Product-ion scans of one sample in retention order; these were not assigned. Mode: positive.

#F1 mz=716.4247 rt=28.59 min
ms2 <- data.frame(m_z = c(191.1804, 207.0662, 410.2103, 466.1847, 508.3915, 510.2426, 546.2386, 547.1412, 548.2786, 604.3837, 631.3761, 642.7109, 656.4829, 658.8372, 660.3171, 680.3775, 698.5622, 699.4816),
  I = c(0.194, 0.683, 1.000, 0.066, 0.107, 0.078, 0.118, 0.084, 0.480, 0.335, 0.049, 0.048, 0.052, 0.075, 0.598, 0.050, 0.107, 0.140))

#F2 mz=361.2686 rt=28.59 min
ms2 <- data.frame(m_z = c(133.9949, 263.0464, 305.0934, 359.2532, 361.2687),
  I = c(0.042, 0.011, 0.026, 0.069, 1.000))

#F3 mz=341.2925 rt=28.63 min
ms2 <- data.frame(m_z = c(96.1037, 128.9533, 144.1055, 177.8854, 234.9170, 295.2188, 324.9863, 341.2922),
  I = c(0.015, 0.257, 0.015, 0.019, 0.043, 0.018, 0.070, 1.000))

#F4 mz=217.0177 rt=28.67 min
ms2 <- data.frame(m_z = c(94.9862, 109.1082, 111.1015, 115.0133, 125.0621, 129.0709, 130.0422, 133.1685, 155.1070, 157.1064, 157.9406, 159.1025, 173.0801, 175.1931, 175.9086, 183.1676, 189.1014, 199.0601),
  I = c(0.030, 0.068, 0.107, 0.065, 0.039, 0.105, 0.030, 0.053, 0.628, 0.451, 0.032, 0.038, 0.703, 0.090, 0.032, 0.071, 0.067, 1.000))

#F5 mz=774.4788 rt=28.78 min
ms2 <- data.frame(m_z = c(183.9150, 399.3868, 568.3998, 589.6339, 604.4035, 689.2220, 690.1194, 707.4826, 711.8702, 713.8453, 714.7398, 715.3864, 716.3791, 717.4371, 731.4792, 738.5912, 743.2828, 756.5815),
  I = c(1.000, 0.277, 0.798, 0.284, 0.133, 0.184, 0.196, 0.166, 0.168, 0.137, 0.345, 0.163, 0.317, 0.154, 0.175, 0.304, 0.134, 0.661))

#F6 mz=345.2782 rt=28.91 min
ms2 <- data.frame(m_z = c(163.0219, 173.0490, 201.0536, 202.0958, 219.1256, 327.2611, 328.2985),
  I = c(0.033, 0.045, 1.000, 0.078, 0.070, 0.188, 0.087))

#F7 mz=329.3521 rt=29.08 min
ms2 <- data.frame(m_z = c(98.9837, 119.9829, 188.0878, 195.0351, 226.8849, 255.1205),
  I = c(1.000, 0.076, 0.066, 0.101, 0.156, 0.096))

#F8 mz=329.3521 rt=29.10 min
ms2 <- data.frame(m_z = c(171.1770, 175.0234, 183.1168, 203.1007, 209.1355, 212.0974, 245.1665, 251.0500, 252.9552, 255.1774, 268.2142, 269.1966, 273.2121, 287.1613, 293.1916, 297.2896, 311.2357, 313.2128),
  I = c(0.044, 0.225, 0.061, 0.092, 0.043, 0.048, 0.058, 0.350, 1.000, 0.140, 0.068, 0.076, 0.075, 0.077, 0.063, 0.054, 0.528, 0.163))

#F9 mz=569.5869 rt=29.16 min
ms2 <- data.frame(m_z = c(128.9533, 284.2943, 285.2978, 286.3009),
  I = c(0.033, 0.563, 1.000, 0.505))

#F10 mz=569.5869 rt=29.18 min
ms2 <- data.frame(m_z = c(284.2774, 285.2666, 286.2834),
  I = c(0.461, 1.000, 0.521))

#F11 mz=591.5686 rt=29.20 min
ms2 <- data.frame(m_z = c(306.3834, 307.3029, 308.3347, 309.1111, 354.4181, 380.9310, 477.3007, 506.2514, 507.0830, 517.5871, 529.6683, 531.4752, 532.3342, 533.5109, 573.5121, 574.4595, 575.4355, 583.8907),
  I = c(0.323, 1.000, 0.491, 0.080, 0.054, 0.070, 0.099, 0.065, 0.152, 0.057, 0.080, 0.135, 0.081, 0.052, 0.443, 0.331, 0.079, 0.066))

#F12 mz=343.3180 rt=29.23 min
ms2 <- data.frame(m_z = c(173.0959, 177.0910, 201.1271, 219.1363),
  I = c(0.278, 0.044, 1.000, 0.046))

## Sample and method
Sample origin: Homo sapiens
MS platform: LTQ Orbitrap Velos
Time: 3 hours
Material: Calu-3 2B4 cells
Method: lipidomics, positive mode
Treatment: MERS-CoV delta35 mutant infection
Title: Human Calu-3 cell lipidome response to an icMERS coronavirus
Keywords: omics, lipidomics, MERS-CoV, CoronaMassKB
